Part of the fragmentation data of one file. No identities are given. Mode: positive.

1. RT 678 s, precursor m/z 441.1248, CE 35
162.990[60] 207.016[154] 221.032[94] 251.042[344] 264.123[85] 264.162[77] 264.196[262] 265.022[74] 265.105[349] 265.141[199] 265.200[60] 266.139[49] 277.058[44] 291.037[58] 295.069[164] 301.180[50] 309.048[175] 315.180[144] 335.064[86] 338.097[65] 339.095[1000] 340.097[104] 343.107[57] 353.074[374] 365.111[66] 366.065[45] 379.090[122] 382.124[102] 383.121[562] 384.123[87] 385.009[59] 397.009[108] 397.102[118] 410.112[110] 423.000[84] 423.123[90]

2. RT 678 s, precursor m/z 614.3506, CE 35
183.153[139] 211.149[116] 240.176[97] 268.154[166] 268.173[334] 312.201[86] 330.187[603] 331.190[62] 331.216[108] 369.226[104] 387.205[250] 388.208[88] 388.241[154] 450.248[207] 450.288[330] 467.273[221] 467.316[346] 478.241[162] 478.284[1000] 479.243[100] 479.289[162] 496.269[169] 496.316[270] 500.281[181] 500.328[279] 510.265[133] 510.313[201] 579.281[234] 579.339[334] 580.341[69] 596.306[483] 596.367[174] 597.290[493] 597.354[597] 598.293[79] 598.354[121]

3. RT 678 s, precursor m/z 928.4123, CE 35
274.080[121] 274.099[262] 292.090[63] 292.111[101] 366.122[109] 366.152[193] 530.241[111] 530.292[154] 530.791[58] 600.263[182] 600.326[259] 600.766[116] 600.828[174] 611.323[74] 657.195[140] 657.265[194] 669.269[112] 669.341[167] 701.794[726] 701.873[1000] 702.295[471] 702.375[650] 702.797[100] 702.876[150] 734.323[70] 734.404[108] 782.813[176] 782.906[255] 783.315[201] 783.408[267] 783.817[60] 783.909[87] 825.355[69] 825.454[91] 856.394[151] 856.500[210]

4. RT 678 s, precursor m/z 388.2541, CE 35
371.123[1000] 372.052[36] 372.103[37]

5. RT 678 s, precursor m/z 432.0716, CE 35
197.997[493] 198.999[40] 251.128[51] 255.065[73] 255.121[43] 256.039[96] 257.047[294] 258.055[109] 259.085[53] 274.049[140] 275.058[238] 287.082[214] 302.045[168] 316.060[45] 329.067[43] 335.091[46] 342.076[1000] 343.079[93] 351.988[64] 353.102[55] 385.117[246] 386.066[260] 386.121[58] 386.210[87] 387.073[65] 389.924[49] 390.998[159] 392.005[51] 403.128[286] 404.130[98] 413.180[57] 414.061[474] 415.069[286] 415.172[114] 415.254[91] 432.071[75]

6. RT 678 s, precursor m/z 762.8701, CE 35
300.155[238] 325.150[21] 367.198[47] 396.224[77] 406.208[47] 424.219[505] 425.222[88] 470.224[112] 521.272[443] 522.275[97] 567.277[646] 568.280[161] 613.296[100] 613.797[53] 624.299[79] 634.319[200] 635.322[52] 661.822[96] 662.323[58] 673.330[118] 674.333[34] 684.825[37] 691.340[1000] 692.344[309] 693.346[25] 710.349[61] 710.850[34] 737.346[316] 738.349[96] 753.864[113]

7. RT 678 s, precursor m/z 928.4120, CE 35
274.081[128] 274.099[264] 292.111[45] 366.122[106] 366.152[175] 530.240[39] 530.291[99] 587.807[29] 600.263[185] 600.326[261] 600.767[71] 600.827[132] 611.323[37] 657.196[122] 657.266[170] 669.269[86] 669.341[149] 701.795[729] 701.873[1000] 702.296[439] 702.375[612] 702.876[96] 734.404[112] 782.813[216] 782.906[300] 783.316[162] 783.407[163] 825.454[34] 856.393[78] 856.500[212]

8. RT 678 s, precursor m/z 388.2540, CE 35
371.172[1000] 372.134[20]

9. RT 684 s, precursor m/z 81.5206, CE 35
56.965[1000] 70.013[127] 79.018[562]

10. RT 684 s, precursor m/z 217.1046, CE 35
114.055[66] 124.039[137] 137.060[190] 142.050[215] 155.070[72] 156.028[92] 157.101[101] 161.059[63] 170.118[57] 171.117[111] 172.076[65] 174.102[72] 175.076[58] 175.111[104] 175.992[106] 176.070[91] 176.972[166] 176.986[161] 189.091[87] 189.102[57] 189.127[82] 190.086[114] 194.002[164] 194.974[1000] 194.996[328] 198.038[88] 198.113[380] 199.040[173] 199.075[103] 199.087[71] 199.112[264] 199.148[82] 200.071[105] 200.128[100] 212.984[202] 213.007[90]

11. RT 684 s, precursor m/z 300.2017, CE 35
182.043[75] 182.053[87] 212.074[167] 212.087[177] 240.080[51] 240.096[46] 241.067[67] 241.082[68] 243.028[43] 243.113[49] 243.128[58] 255.072[38] 255.105[43] 257.092[33] 259.077[67] 259.094[103] 260.073[25] 268.091[33] 272.105[41] 276.868[28] 276.887[53] 276.906[34] 282.036[74] 282.066[80] 282.087[56] 282.104[47] 282.143[37] 283.066[39] 283.098[111] 283.118[135] 283.165[949] 283.185[1000] 284.168[83] 284.189[87] 298.051[201] 298.073[157]

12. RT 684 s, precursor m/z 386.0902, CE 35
136.078[498] 137.081[28] 168.096[659] 169.108[111] 189.095[20] 209.085[20] 213.081[21] 291.131[22] 306.120[1000] 307.123[104] 307.146[198] 342.152[21] 367.348[26] 368.182[25]
